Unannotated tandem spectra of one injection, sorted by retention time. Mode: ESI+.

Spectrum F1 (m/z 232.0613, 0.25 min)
ions <- data.frame(mass_to_charge = c(70.0627, 84.0775, 98.0530, 100.0720, 110.0673, 126.0881, 128.1016, 131.0545, 132.0749, 144.9873, 155.0821, 163.0795, 179.0553, 208.0641, 213.0570, 230.1266),
  I = c(12, 5, 4, 44, 10, 11, 49, 5, 6, 100, 3, 3, 3, 3, 3, 5))

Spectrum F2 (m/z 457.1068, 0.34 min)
ions <- data.frame(mass_to_charge = c(210.0806, 232.0610, 248.0351, 249.0382, 250.0334, 254.0434, 270.0162),
  I = c(3, 6, 100, 11, 12, 3, 2))

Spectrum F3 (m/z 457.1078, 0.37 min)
ions <- data.frame(mass_to_charge = c(124.0786, 133.0579, 147.1139, 158.0903, 210.0814, 232.0627, 243.9983, 245.1188, 248.0354, 250.0315, 254.0439, 266.0364, 277.1658, 305.9869, 322.1489, 396.0852),
  I = c(1, 1, 1, 1, 4, 10, 1, 1, 100, 13, 3, 1, 1, 1, 1, 1))

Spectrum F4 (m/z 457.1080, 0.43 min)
ions <- data.frame(mass_to_charge = c(147.1138, 197.0424, 210.0772, 229.1238, 232.0613, 248.0350, 250.0323, 254.0440, 270.0125, 352.0278, 361.9180),
  I = c(2, 2, 8, 2, 12, 100, 12, 2, 2, 1, 1))

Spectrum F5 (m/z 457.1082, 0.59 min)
ions <- data.frame(mass_to_charge = c(210.0018, 232.0611, 248.0343, 250.0338, 258.1402, 277.0500, 457.1065),
  I = c(5, 15, 100, 23, 4, 4, 4))

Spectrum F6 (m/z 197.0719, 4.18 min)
ions <- data.frame(mass_to_charge = c(77.0368, 142.9562, 169.0763, 197.0714),
  I = c(5, 17, 59, 100))

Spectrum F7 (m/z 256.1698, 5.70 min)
ions <- data.frame(mass_to_charge = c(102.9822, 121.1030, 159.0683, 172.0754, 184.0752, 186.0945, 198.0919, 200.1108, 256.1689),
  I = c(4, 5, 100, 69, 71, 16, 9, 9, 68))

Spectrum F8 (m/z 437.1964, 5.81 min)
ions <- data.frame(mass_to_charge = c(135.0079, 167.0703, 245.0815, 303.1185, 437.1937),
  I = c(5, 5, 6, 14, 100))

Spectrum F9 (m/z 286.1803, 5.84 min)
ions <- data.frame(mass_to_charge = c(83.0840, 121.1003, 130.0672, 146.0599, 155.0761, 159.0665, 162.0542, 167.0232, 172.0758, 175.0607, 184.0749, 188.0704, 198.0908, 212.1063, 226.1215, 240.1408, 268.1708, 286.1794),
  I = c(2, 2, 3, 6, 2, 26, 8, 1, 9, 7, 24, 5, 29, 8, 3, 4, 5, 100))

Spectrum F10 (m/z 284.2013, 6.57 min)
ions <- data.frame(mass_to_charge = c(146.0597, 159.0683, 168.0813, 172.0760, 175.0626, 183.1065, 184.0757, 185.0825, 212.1054, 284.2012),
  I = c(5, 28, 12, 27, 7, 3, 41, 21, 4, 100))

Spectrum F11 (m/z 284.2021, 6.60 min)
ions <- data.frame(mass_to_charge = c(91.9803, 130.0622, 147.0694, 159.0683, 172.0745, 174.0543, 184.0746, 186.0563, 188.0690, 202.0864, 284.2005),
  I = c(3, 3, 6, 38, 21, 15, 26, 21, 8, 6, 100))

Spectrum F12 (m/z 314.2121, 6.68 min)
ions <- data.frame(mass_to_charge = c(132.0451, 144.0462, 159.0696, 172.0764, 175.0626, 184.0752, 186.0546, 188.0684, 189.0844, 198.0919, 203.0917, 226.1227, 240.1397, 268.1669, 314.2112),
  I = c(7, 5, 16, 23, 10, 13, 5, 3, 3, 32, 6, 6, 6, 5, 100))

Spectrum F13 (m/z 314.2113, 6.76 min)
ions <- data.frame(mass_to_charge = c(84.0798, 120.0431, 144.0448, 146.0644, 158.0574, 159.0669, 162.0479, 172.0749, 174.0585, 184.0753, 188.0700, 198.0916, 212.1052, 240.1367, 268.0988, 296.2010, 314.2109),
  I = c(2, 2, 8, 5, 3, 13, 3, 6, 5, 17, 6, 26, 9, 10, 2, 5, 100))

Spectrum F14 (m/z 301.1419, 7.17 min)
ions <- data.frame(mass_to_charge = c(159.0704, 172.0743, 175.0615, 240.2302),
  I = c(99, 100, 57, 29))

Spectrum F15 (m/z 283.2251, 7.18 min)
ions <- data.frame(mass_to_charge = c(60.0801, 128.0498, 186.0538),
  I = c(48, 27, 100))

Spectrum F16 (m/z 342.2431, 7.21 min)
ions <- data.frame(mass_to_charge = c(81.0689, 159.0687, 162.0566, 184.0744, 201.1186, 211.0983, 244.1351, 301.1434, 339.2501, 342.2426),
  I = c(5, 32, 10, 12, 4, 4, 11, 9, 5, 100))

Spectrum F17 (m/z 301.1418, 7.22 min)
ions <- data.frame(mass_to_charge = c(83.0855, 128.9549, 159.0678, 172.0757, 186.0549),
  I = c(27, 23, 100, 61, 49))

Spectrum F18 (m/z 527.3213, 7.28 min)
ions <- data.frame(mass_to_charge = c(160.0438, 200.9512, 211.1299, 295.1874, 303.6867, 357.1859, 381.2594, 404.8008, 527.3168),
  I = c(4, 8, 40, 4, 4, 27, 35, 5, 100))

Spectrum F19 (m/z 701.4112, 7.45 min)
ions <- data.frame(mass_to_charge = c(134.9933, 184.0722, 200.9532, 226.9531, 315.1050, 409.2958, 555.3484, 701.4083),
  I = c(4, 15, 9, 6, 27, 12, 10, 100))

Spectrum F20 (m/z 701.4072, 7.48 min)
ions <- data.frame(mass_to_charge = c(135.0093, 158.9723, 184.0739, 216.9387, 226.9574, 315.1073, 347.8870, 409.2945, 413.7765, 503.2456, 561.5095, 701.4111),
  I = c(9, 9, 19, 5, 5, 14, 5, 19, 5, 23, 5, 100))

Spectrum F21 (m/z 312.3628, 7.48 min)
ions <- data.frame(mass_to_charge = c(163.0977, 172.0764, 174.0581, 189.0764, 225.1112, 283.1102, 312.3639),
  I = c(5, 6, 13, 9, 5, 5, 100))

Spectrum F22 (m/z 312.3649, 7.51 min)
ions <- data.frame(mass_to_charge = c(100.0780, 135.0042, 175.0617, 198.0936, 228.9256, 312.3612),
  I = c(4, 4, 19, 5, 5, 100))

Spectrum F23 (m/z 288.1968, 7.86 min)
ions <- data.frame(mass_to_charge = c(82.9476, 120.1019, 175.0607, 189.0778, 288.1931),
  I = c(5, 5, 24, 6, 100))

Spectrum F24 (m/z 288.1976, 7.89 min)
ions <- data.frame(mass_to_charge = c(103.0396, 137.0584, 148.0772, 175.0608, 186.0533, 189.0732, 288.1940),
  I = c(4, 4, 6, 33, 3, 10, 100))

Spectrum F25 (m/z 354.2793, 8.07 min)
ions <- data.frame(mass_to_charge = c(159.0689, 172.0763, 186.0923, 214.1237, 228.1418, 242.1542, 270.1854, 284.2073, 352.2667, 354.2796),
  I = c(7, 15, 3, 1, 1, 1, 1, 1, 1, 100))

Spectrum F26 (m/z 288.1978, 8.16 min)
ions <- data.frame(mass_to_charge = c(130.0657, 147.0697, 175.0619, 186.0558, 187.1456, 288.1944),
  I = c(5, 7, 40, 11, 8, 100))

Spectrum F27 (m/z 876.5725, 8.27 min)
ions <- data.frame(mass_to_charge = c(146.9825, 226.9557, 250.1771, 267.1180, 407.9178, 450.8377, 505.0998, 625.5197, 691.9481, 749.5110, 808.5814, 810.5931),
  I = c(38, 7, 4, 4, 6, 4, 3, 17, 3, 20, 100, 16))

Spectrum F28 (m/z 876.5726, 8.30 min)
ions <- data.frame(mass_to_charge = c(86.0924, 146.9828, 200.9561, 226.9519, 270.9819, 283.1795, 411.1716, 428.1700, 497.0099, 540.8878, 603.5462, 625.5167, 749.5107, 808.5812, 811.6055, 876.5653),
  I = c(4, 44, 6, 8, 8, 4, 3, 3, 3, 3, 8, 20, 35, 100, 5, 5))

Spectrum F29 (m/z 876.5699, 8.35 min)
ions <- data.frame(mass_to_charge = c(86.0961, 136.1204, 146.9827, 250.9669, 352.9200, 445.2787, 482.8752, 500.8412, 603.5331, 625.5157, 671.1823, 749.5082, 808.5831, 876.5828),
  I = c(17, 5, 44, 4, 6, 4, 4, 5, 11, 28, 4, 41, 100, 8))

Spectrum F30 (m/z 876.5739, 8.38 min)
ions <- data.frame(mass_to_charge = c(85.0993, 90.9745, 146.9829, 376.1335, 504.3395, 603.5333, 749.5121, 808.5811),
  I = c(4, 3, 50, 5, 3, 8, 35, 100))

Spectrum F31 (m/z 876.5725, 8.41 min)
ions <- data.frame(mass_to_charge = c(86.0960, 146.9814, 209.0788, 226.9496, 311.1672, 418.9160, 526.3193, 603.5309, 625.5183, 749.5112, 750.5145, 808.5800),
  I = c(12, 15, 4, 10, 6, 3, 8, 4, 21, 18, 17, 100))

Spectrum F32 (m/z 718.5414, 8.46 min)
ions <- data.frame(mass_to_charge = c(81.0684, 95.0850, 120.9665, 143.1071, 174.9559, 200.9537, 216.9461, 226.9499, 239.2381, 265.2528, 282.2836, 310.9289, 446.9073, 575.5044, 577.5198, 578.5215),
  I = c(6, 7, 4, 3, 6, 7, 4, 4, 8, 5, 5, 10, 5, 11, 100, 47))

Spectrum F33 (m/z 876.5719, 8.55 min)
ions <- data.frame(mass_to_charge = c(146.9827, 200.9534, 259.9294, 467.2538, 546.9246, 600.9109, 603.5331, 604.5380, 625.5126, 749.5124, 751.5200, 808.5839, 876.5804),
  I = c(24, 3, 3, 4, 3, 4, 6, 8, 21, 39, 4, 100, 7))

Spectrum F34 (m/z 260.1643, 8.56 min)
ions <- data.frame(mass_to_charge = c(147.0677, 175.0631, 188.0715, 260.1658),
  I = c(7, 58, 13, 100))

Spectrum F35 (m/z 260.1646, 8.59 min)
ions <- data.frame(mass_to_charge = c(78.0472, 136.0950, 147.0675, 175.0629, 260.1657),
  I = c(3, 5, 6, 53, 100))

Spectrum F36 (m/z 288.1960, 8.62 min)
ions <- data.frame(mass_to_charge = c(175.0651, 200.1531, 288.1982),
  I = c(28, 5, 100))

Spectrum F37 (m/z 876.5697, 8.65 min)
ions <- data.frame(mass_to_charge = c(146.9815, 184.0725, 320.0706, 358.1992, 470.7588, 526.3239, 603.5331, 625.5182, 749.5094, 808.5845, 809.5844, 876.5735),
  I = c(20, 3, 2, 2, 2, 4, 5, 12, 21, 100, 55, 4))

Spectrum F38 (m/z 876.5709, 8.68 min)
ions <- data.frame(mass_to_charge = c(71.0714, 87.1004, 146.9841, 226.9470, 283.0144, 462.8872, 472.8995, 543.2996, 625.5167, 749.5077, 808.5819, 876.5701),
  I = c(2, 3, 21, 4, 2, 2, 2, 2, 18, 20, 100, 4))

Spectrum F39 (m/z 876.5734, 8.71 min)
ions <- data.frame(mass_to_charge = c(86.0971, 146.9819, 260.9348, 284.0480, 311.1392, 313.2752, 468.2668, 488.9715, 603.5342, 625.5175, 627.5284, 749.5052, 750.5060, 808.5798, 809.5834, 810.5902, 876.5679),
  I = c(8, 25, 2, 2, 2, 2, 2, 2, 7, 19, 2, 27, 6, 100, 49, 16, 4))

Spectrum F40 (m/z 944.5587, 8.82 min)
ions <- data.frame(mass_to_charge = c(146.9840, 200.9539, 284.9910, 314.9264, 467.2576, 470.9446, 598.8488, 625.5190, 749.5168, 751.5222, 808.5832, 876.5890),
  I = c(30, 8, 5, 4, 5, 5, 5, 23, 23, 12, 100, 7))

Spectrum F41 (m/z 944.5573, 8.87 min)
ions <- data.frame(mass_to_charge = c(135.0031, 146.9877, 200.9535, 242.9291, 321.0469, 341.1513, 356.0736, 504.3390, 593.4098, 603.5331, 625.5196, 749.5063, 807.6031, 808.5826, 936.4908),
  I = c(7, 10, 4, 3, 4, 4, 5, 5, 3, 12, 9, 19, 4, 100, 3))

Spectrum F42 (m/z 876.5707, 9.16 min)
ions <- data.frame(mass_to_charge = c(90.9775, 135.1148, 146.9820, 147.9820, 174.9553, 200.9537, 214.9677, 287.9647, 312.2874, 324.8981, 341.1574, 437.1966, 481.2193, 603.5402, 625.5158, 675.4002, 749.5084, 751.5217, 808.5798, 809.5837, 810.5888, 813.5694, 876.5684),
  I = c(2, 2, 33, 2, 1, 2, 2, 1, 1, 1, 1, 2, 2, 5, 20, 2, 31, 3, 100, 45, 11, 2, 4))

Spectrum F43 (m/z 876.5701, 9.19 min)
ions <- data.frame(mass_to_charge = c(146.9809, 158.9650, 200.9515, 226.9489, 265.2515, 377.1557, 467.2520, 519.2648, 603.5359, 625.5142, 749.5089, 750.5100, 751.5140, 808.5807, 812.6000, 876.5671),
  I = c(32, 4, 4, 1, 3, 2, 3, 1, 8, 17, 23, 11, 3, 100, 2, 5))

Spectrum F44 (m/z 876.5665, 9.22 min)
ions <- data.frame(mass_to_charge = c(146.9824, 226.9494, 271.1142, 422.9442, 467.2579, 603.5341, 625.5168, 749.5162, 808.5843, 809.5884, 876.5758),
  I = c(37, 3, 2, 2, 2, 3, 24, 23, 100, 60, 6))

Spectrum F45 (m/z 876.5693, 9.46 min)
ions <- data.frame(mass_to_charge = c(71.0736, 86.0958, 92.9814, 135.0044, 146.9825, 200.9557, 226.9555, 265.2561, 310.9236, 352.9112, 385.0564, 394.9428, 467.2570, 603.5404, 625.5154, 691.0884, 749.5123, 750.5131, 808.5837, 811.5993, 813.6659, 814.6326, 835.7150, 876.5749),
  I = c(1, 9, 1, 3, 46, 1, 2, 2, 2, 1, 1, 1, 3, 10, 23, 1, 40, 16, 100, 3, 2, 2, 1, 7))

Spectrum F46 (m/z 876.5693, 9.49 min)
ions <- data.frame(mass_to_charge = c(86.0968, 146.9825, 147.9842, 162.9928, 184.0715, 200.9522, 260.9656, 382.9421, 394.9040, 404.9167, 405.2256, 467.2727, 603.5321, 625.5167, 685.6957, 749.5103, 808.5808, 826.5168, 848.9663, 876.5643),
  I = c(7, 53, 3, 1, 2, 6, 1, 1, 1, 1, 1, 1, 10, 27, 2, 27, 100, 2, 2, 5))

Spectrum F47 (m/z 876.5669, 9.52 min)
ions <- data.frame(mass_to_charge = c(146.9816, 200.9539, 226.9508, 242.9413, 285.2060, 341.1599, 441.2345, 467.2505, 488.0496, 603.5312, 625.5141, 626.5183, 749.5073, 795.9598, 808.5787, 809.5838, 846.0646, 862.7964, 876.5659),
  I = c(39, 3, 2, 1, 1, 1, 1, 2, 2, 5, 21, 8, 26, 1, 100, 50, 1, 1, 5))

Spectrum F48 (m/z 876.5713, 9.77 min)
ions <- data.frame(mass_to_charge = c(86.0959, 146.9818, 200.9510, 226.9516, 275.1219, 301.2165, 336.2691, 352.7181, 409.1736, 467.2536, 505.3173, 526.3237, 573.6012, 603.5316, 625.5156, 719.4418, 749.5054, 808.5784, 829.4957, 876.5714),
  I = c(5, 31, 3, 2, 2, 2, 2, 2, 1, 5, 1, 2, 2, 5, 23, 1, 30, 100, 1, 3))

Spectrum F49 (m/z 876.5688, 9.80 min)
ions <- data.frame(mass_to_charge = c(86.0966, 111.1158, 146.9816, 165.1634, 200.9520, 226.9498, 242.9431, 336.9281, 414.2670, 467.2629, 557.8738, 572.4583, 603.5311, 625.5139, 709.8621, 749.5032, 808.5785, 811.5906, 813.7056, 814.1192, 837.0751, 862.0497),
  I = c(3, 2, 32, 2, 2, 3, 2, 2, 2, 2, 1, 1, 10, 23, 1, 31, 100, 5, 1, 1, 2, 2))

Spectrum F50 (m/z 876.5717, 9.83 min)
ions <- data.frame(mass_to_charge = c(86.0963, 146.9814, 200.9543, 202.9256, 247.2419, 276.1907, 368.8831, 472.9010, 527.3476, 556.8839, 603.5297, 612.2596, 625.5154, 668.9010, 749.5092, 808.5782, 809.2109, 809.5848, 810.5891, 815.5046, 822.0278, 861.7784, 873.8553, 874.0778, 876.5742),
  I = c(2, 23, 3, 2, 1, 2, 2, 2, 2, 3, 7, 1, 19, 1, 26, 100, 1, 44, 12, 1, 1, 1, 1, 1, 4))

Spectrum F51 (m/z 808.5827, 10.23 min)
ions <- data.frame(mass_to_charge = c(86.0942, 97.1012, 111.1175, 121.0996, 135.1152, 146.9813, 153.1267, 191.1782, 200.9522, 226.9486, 265.2537, 297.2672, 336.9376, 360.1056, 387.1720, 404.9111, 467.2512, 526.3251, 603.5303, 625.5131, 698.9843, 749.5053, 752.5156, 779.8705, 792.5168, 793.7052, 806.6044, 808.5743),
  I = c(6, 3, 1, 2, 2, 100, 1, 1, 2, 4, 2, 1, 1, 1, 1, 1, 5, 4, 20, 41, 1, 36, 2, 1, 1, 1, 1, 66))

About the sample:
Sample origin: Pseudomonas aeruginosa
Instrument: impact HD
Sample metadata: strain: nmFLRO1; medium: dialyzed bovine submaxillary mucin SCFM2 artificial sputum medium; origin: cystic fibrosis clinical isolate; time: 48 h; extract: ethyl acetate:methanol 1:1
Title: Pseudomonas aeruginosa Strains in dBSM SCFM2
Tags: strains, artificial sputum medium, workflow example
